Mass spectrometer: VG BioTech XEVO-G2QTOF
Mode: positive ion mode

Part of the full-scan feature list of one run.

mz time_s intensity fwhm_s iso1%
643.387 354 5.8e2 6 -
469.256 354 2.6e2 10 -
652.191 354 2.6e2 7 -
209.157 354 1.8e2 15 -
567.215 354 1.7e2 10 -
169.085 357 4.0e2 6 -
465.233 357 2.8e2 19 -
527.185 357 2.8e2 10 -
909.441 357 2.0e2 16 -
891.460 357 1.6e2 8 -
537.220 358 4.0e2 7 -
538.230 358 2.5e2 5 -
149.930 358 1.7e2 7 -
645.252 358 1.3e2 10 -
748.151 358 1.3e2 9 -
672.230 359 4.6e2 10 -
634.274 359 1.3e2 12 -
634.324 359 1.2e2 3 -
459.312 359 1.2e2 6 -
644.246 360 2.8e2 7 -
648.205 360 1.9e2 7 -
616.289 360 1.4e2 6 -
650.178 360 1.4e2 6 -
617.288 361 1.4e2 10 -
397.344 362 4.5e2 5 -
1070.407 362 4.0e2 5 -
663.417 362 3.2e2 4 -
231.053 362 2.6e2 14 -
546.219 362 2.2e2 6 -
303.566 364 3.3e2 4 -
526.207 364 1.9e2 6 -
111.520 364 1.3e2 8 -
677.388 364 1.2e2 7 -
182.986 364 2.3e2 6 -
505.218 364 1.4e2 5 -
127.037 364 1.4e2 7 -
143.041 364 1.2e2 9 -
503.211 365 5.9e2 8 -
537.252 365 4.2e2 7 -
678.333 365 1.7e2 2 -
139.111 365 1.6e2 2 -
527.214 365 1.2e2 6 -
579.189 365 1.2e2 6 -
423.293 365 2.6e2 2 -
154.992 365 1.5e2 4 -
552.237 365 1.2e2 2 -
423.288 366 2.9e2 7 -
529.217 366 2.7e2 5 -
492.168 366 2.0e2 2 -
90.503 366 1.7e2 15 -
437.226 366 1.5e2 2 -
765.401 366 2.3e2 4 -
186.955 366 2.0e2 3 -
560.305 366 1.5e2 2 -
607.246 366 1.4e2 5 -
456.282 366 1.3e2 2 -
558.263 366 1.5e2 5 -
650.309 366 1.5e2 2 -
513.213 366 1.3e2 3 -
581.198 367 2.1e2 4 -
666.231 367 1.7e2 2 -
483.210 367 1.7e2 3 -
765.423 367 1.4e2 4 -
163.036 367 2.9e2 20 -
539.211 367 2.5e2 3 56
580.233 367 2.1e2 8 -
113.017 367 1.9e2 3 -
527.198 367 1.7e2 3 -
495.198 367 1.6e2 4 -
628.273 367 4.5e2 2 -
130.008 367 3.1e2 7 -
630.254 367 2.1e2 3 -
483.244 367 2.1e2 3 -
147.931 367 1.6e2 26 -
622.213 367 1.2e2 6 -
623.192 368 4.9e2 4 -
449.096 368 2.6e2 3 -
606.241 368 2.0e2 3 -
624.187 368 1.7e2 3 -
143.036 368 1.3e2 3 -
467.255 368 1.2e2 1 -
628.251 368 5.1e2 2 -
111.521 368 2.2e2 7 -
630.267 368 2.0e2 2 -
199.990 368 1.5e2 2 -
128.949 368 1.2e2 9 -
625.172 368 1.2e2 4 -
89.505 368 1.2e2 17 -
674.234 368 2.7e2 3 -
130.964 368 2.7e2 3 -
692.280 368 2.5e2 2 -
295.229 368 1.6e2 1 -
544.217 368 2.3e2 2 -
579.186 368 2.0e2 2 -
574.251 368 1.9e2 2 45
646.262 368 1.9e2 3 -
692.261 368 1.8e2 2 -
184.983 368 1.7e2 4 -
609.163 369 5.5e2 2 -
579.220 369 4.5e2 2 -
648.215 369 2.8e2 3 -
149.928 369 1.4e2 6 -
595.197 369 1.4e2 2 -
143.040 369 1.3e2 3 -
623.212 369 3.3e2 5 -
593.206 369 2.8e2 4 -
648.203 369 2.2e2 3 -
188.955 369 1.8e2 6 -
139.988 369 1.4e2 13 -
195.137 369 1.2e2 1 -
163.040 369 3.0e2 16 -
491.172 369 2.3e2 1 -
503.200 369 2.0e2 2 -
617.296 369 1.7e2 5 -
624.202 369 1.7e2 2 -
525.174 369 1.2e2 3 -
154.989 369 2.2e2 2 -
561.290 369 1.8e2 2 -
169.084 369 1.8e2 6 -
554.184 369 2.5e2 4 -
186.959 369 1.8e2 1 -
527.180 369 1.8e2 3 -
593.221 369 1.5e2 3 -
153.122 369 1.4e2 2 -
110.019 370 3.6e2 8 -
184.988 370 1.8e2 9 -
130.050 370 1.6e2 1 -
209.154 370 1.5e2 3 -
171.150 370 1.3e2 3 -
565.213 370 1.3e2 3 -
483.208 370 3.2e2 1 -
169.978 370 2.3e2 2 -
561.278 370 1.8e2 2 -
618.287 370 1.3e2 6 -
459.309 370 5.5e2 2 -
441.298 370 4.7e2 2 -
423.289 370 4.0e2 5 -
449.107 370 3.1e2 6 -
503.206 370 1.5e2 5 -
443.316 370 1.4e2 3 -
538.211 370 1.4e2 2 -
560.292 371 5.4e2 6 36
616.299 371 4.8e2 8 -
634.320 371 4.4e2 3 -
441.307 371 3.2e2 6 -
635.310 371 3.0e2 3 -
186.952 371 2.0e2 6 -
158.003 371 5.0e2 16 -
453.260 371 4.2e2 5 -
130.967 371 2.9e2 5 -
186.960 371 2.6e2 6 -
638.389 371 2.3e2 3 -
537.208 371 1.9e2 5 -
424.298 371 1.6e2 3 -
599.312 371 1.2e2 4 -
295.226 372 1.7e2 5 -
690.346 372 1.6e2 5 -
494.177 372 1.4e2 5 -
690.227 373 4.7e2 3 -
567.170 373 4.1e2 5 -
559.225 373 4.1e2 5 -
629.252 373 2.5e2 4 -
355.103 373 2.0e2 6 -
650.318 373 1.7e2 5 -
223.987 373 1.3e2 5 -
560.259 373 1.2e2 5 -
567.162 374 2.5e2 5 -
650.295 374 2.2e2 4 -
481.191 374 2.2e2 3 -
646.259 374 1.6e2 3 -
537.249 374 1.2e2 5 -
369.116 374 2.3e2 3 -
559.208 374 1.8e2 3 -
169.121 374 1.2e2 4 -
553.240 374 1.2e2 3 -
1347.472 375 5.4e2 3 -
523.195 375 4.8e2 6 -
386.088 375 4.4e2 3 -
385.087 375 2.8e2 4 -
449.116 375 2.0e2 3 -
717.276 375 1.6e2 3 -
1348.441 376 4.4e2 3 -
719.288 376 3.8e2 2 -
595.188 376 2.0e2 3 -
617.308 376 1.4e2 6 -
169.087 376 1.2e2 6 -
133.101 376 1.2e2 9 -
1347.419 376 5.4e2 2 -
406.606 376 3.2e2 4 -
646.283 376 1.9e2 3 -
692.225 376 1.5e2 3 -
602.288 377 2.7e2 6 -
90.506 377 2.0e2 7 -
647.282 377 1.8e2 9 -
171.138 377 1.2e2 9 -
672.270 377 1.2e2 4 -
565.208 377 3.7e2 4 -
616.289 377 3.4e2 2 -
387.093 377 2.0e2 5 -
169.979 377 1.6e2 11 -
483.229 377 1.3e2 6 -
184.983 377 1.7e2 10 -
635.300 377 1.6e2 5 -
113.018 377 1.4e2 7 -
648.221 378 1.8e2 4 -
424.287 378 3.3e2 3 -
689.349 378 2.6e2 5 45
537.199 378 1.2e2 6 -
634.309 379 3.4e2 7 -
111.523 379 2.0e2 5 -
130.004 379 1.9e2 5 -
635.326 379 1.4e2 3 -
725.386 379 1.2e2 5 -
1091.332 380 4.4e2 4 -
526.202 380 2.5e2 6 -
635.312 380 2.5e2 7 -
1017.368 380 2.0e2 5 -
171.133 380 1.4e2 5 -
303.567 382 3.0e2 5 -
527.201 382 2.0e2 14 -
149.931 382 1.7e2 6 -
593.206 382 3.4e2 5 -
549.170 382 2.3e2 4 -
143.038 382 1.5e2 5 -
616.307 382 1.5e2 5 58
163.037 383 3.7e2 6 -
579.197 383 1.9e2 13 -
851.411 383 1.7e2 5 -
156.989 383 1.4e2 4 -
413.302 383 1.3e2 6 -
659.410 383 1.2e2 5 -
648.208 383 2.3e2 4 -
153.127 383 2.2e2 5 -
90.501 383 1.7e2 2 -
567.161 383 1.5e2 5 -
676.247 383 1.3e2 3 -
449.111 384 3.1e2 7 -
616.290 384 2.3e2 2 -
473.183 384 2.0e2 5 -
111.518 384 1.5e2 9 -
521.204 384 4.3e2 3 -
544.284 384 4.1e2 3 -
545.295 384 2.0e2 3 -
537.184 384 4.7e2 6 -
449.105 384 2.6e2 9 -
441.297 384 2.5e2 7 -
549.221 384 2.2e2 3 -
171.990 384 1.7e2 8 -
505.210 384 1.4e2 7 -
543.196 384 1.2e2 4 -
528.295 385 5.8e2 7 39
483.240 385 3.0e2 3 -
529.305 385 3.0e2 2 -
531.214 385 2.3e2 2 -
501.269 385 1.6e2 5 -
689.296 385 2.9e2 6 -
467.241 385 2.4e2 3 -
459.320 385 1.9e2 4 -
549.201 385 1.8e2 4 -
635.310 385 1.2e2 3 -
297.629 386 4.6e2 4 51
616.297 386 4.0e2 3 -
545.201 386 1.3e2 7 -
528.190 386 1.2e2 7 -
276.623 386 4.4e2 4 -
125.060 386 3.6e2 3 -
505.221 386 2.6e2 6 -
190.959 386 1.8e2 9 -
153.123 386 1.6e2 3 -
658.276 387 2.0e2 5 -
391.262 387 1.4e2 4 -
531.193 388 3.2e2 6 -
164.038 388 2.2e2 6 -
346.114 388 1.2e2 6 -
709.380 390 3.2e2 5 -
590.210 390 3.0e2 6 -
656.264 390 2.4e2 6 48
691.361 390 2.1e2 4 -
437.262 390 1.2e2 6 -
419.260 391 3.5e2 5 -
527.185 391 2.0e2 8 -
559.216 391 1.9e2 1 -
164.043 391 1.5e2 4 -
530.178 391 1.2e2 7 -
619.308 391 3.6e2 5 -
649.222 391 1.8e2 2 -
185.151 391 1.7e2 3 -
102.034 391 1.2e2 2 -
277.220 391 1.2e2 4 -
128.949 392 1.4e2 8 -
635.319 392 1.3e2 2 -
449.329 392 5.0e2 2 -
223.172 392 1.3e2 2 -
183.137 392 1.4e2 5 -
153.127 392 3.6e2 10 -
577.239 392 1.6e2 3 -
197.154 392 1.5e2 6 -
581.220 392 1.5e2 1 -
625.165 392 1.4e2 2 -
154.990 392 1.3e2 5 -
182.963 392 1.2e2 2 -
566.208 393 2.4e2 3 -
621.316 393 2.1e2 3 -
171.148 393 1.4e2 2 -
110.019 393 3.1e2 2 -
470.293 393 2.3e2 3 -
611.381 393 1.3e2 3 -
519.231 393 1.3e2 2 -
139.109 393 2.3e2 1 -
658.288 393 1.5e2 1 -
91.505 393 1.4e2 2 -
450.110 393 1.2e2 3 -
163.040 393 4.1e2 10 -
565.201 393 4.1e2 1 -
184.983 393 1.6e2 3 -
1097.551 393 1.4e2 2 -
184.985 394 3.2e2 2 -
186.981 394 1.2e2 3 -
355.108 394 1.2e2 1 -
186.955 394 2.5e2 7 -
554.247 394 2.2e2 2 -
609.168 394 1.8e2 2 -
143.038 394 1.6e2 10 -
147.931 394 1.4e2 8 -
293.212 394 1.4e2 3 -
169.124 394 1.4e2 2 -
156.991 394 1.4e2 2 -
98.982 394 1.2e2 4 -
130.007 394 3.1e2 19 -
449.112 394 2.4e2 4 -
648.202 394 1.6e2 12 -
135.115 394 1.6e2 1 -
164.042 394 1.2e2 3 -
102.013 394 1.2e2 11 -
519.244 395 1.6e2 2 -
130.052 395 1.3e2 6 -
149.931 395 2.1e2 2 -
158.002 395 5.3e2 12 -
707.370 395 2.9e2 3 -
295.226 395 2.6e2 8 -
423.290 395 1.6e2 8 -
110.022 396 2.2e2 6 -
556.261 396 1.6e2 6 -
153.124 396 1.5e2 9 -
223.985 396 1.5e2 8 -
355.094 396 1.3e2 6 -
530.242 396 6.0e2 5 -
325.088 396 4.7e2 7 -
326.088 396 2.7e2 7 -
423.304 396 1.3e2 5 -
475.169 397 4.3e2 6 -
566.158 397 3.6e2 6 18
1055.390 397 3.4e2 6 -
316.109 397 2.7e2 6 -
557.259 397 2.3e2 6 -
332.087 397 2.1e2 8 -
552.168 397 1.6e2 7 -
1091.310 397 1.6e2 5 -
334.084 400 5.4e2 6 30
1039.389 400 3.4e2 7 -
537.238 400 2.4e2 7 -
566.141 400 2.3e2 5 -
547.163 400 2.2e2 6 -
190.962 400 1.3e2 7 -
535.247 401 4.9e2 5 -
491.170 401 2.9e2 7 -
184.983 401 2.6e2 5 -
223.988 401 1.9e2 9 -
111.519 401 1.9e2 7 -
188.958 401 1.7e2 9 -
311.578 401 1.7e2 7 -
312.574 401 1.6e2 6 -
650.326 401 1.3e2 6 -
549.225 401 1.2e2 5 -
467.245 402 2.3e2 7 -
190.956 402 1.3e2 14 -
650.304 402 5.3e2 6 58
295.221 402 1.4e2 6 -
90.505 403 2.1e2 4 -
192.140 403 2.0e2 3 -
130.007 403 1.8e2 11 -
149.927 403 1.4e2 3 -
91.504 403 1.4e2 7 -
595.268 403 1.3e2 2 -
171.993 403 1.3e2 7 -
530.227 404 4.2e2 3 -
163.037 404 4.0e2 6 -
503.210 404 3.8e2 5 42
185.155 404 1.3e2 12 -
616.289 405 2.6e2 5 -
113.016 405 1.5e2 7 -
558.249 405 4.5e2 5 -
513.222 405 2.5e2 2 -
130.969 405 1.6e2 8 -
541.217 405 2.4e2 5 -
90.507 405 2.0e2 4 -
596.258 405 2.0e2 4 -
517.226 405 1.6e2 6 -
523.207 405 1.3e2 4 -
503.200 406 3.7e2 4 -
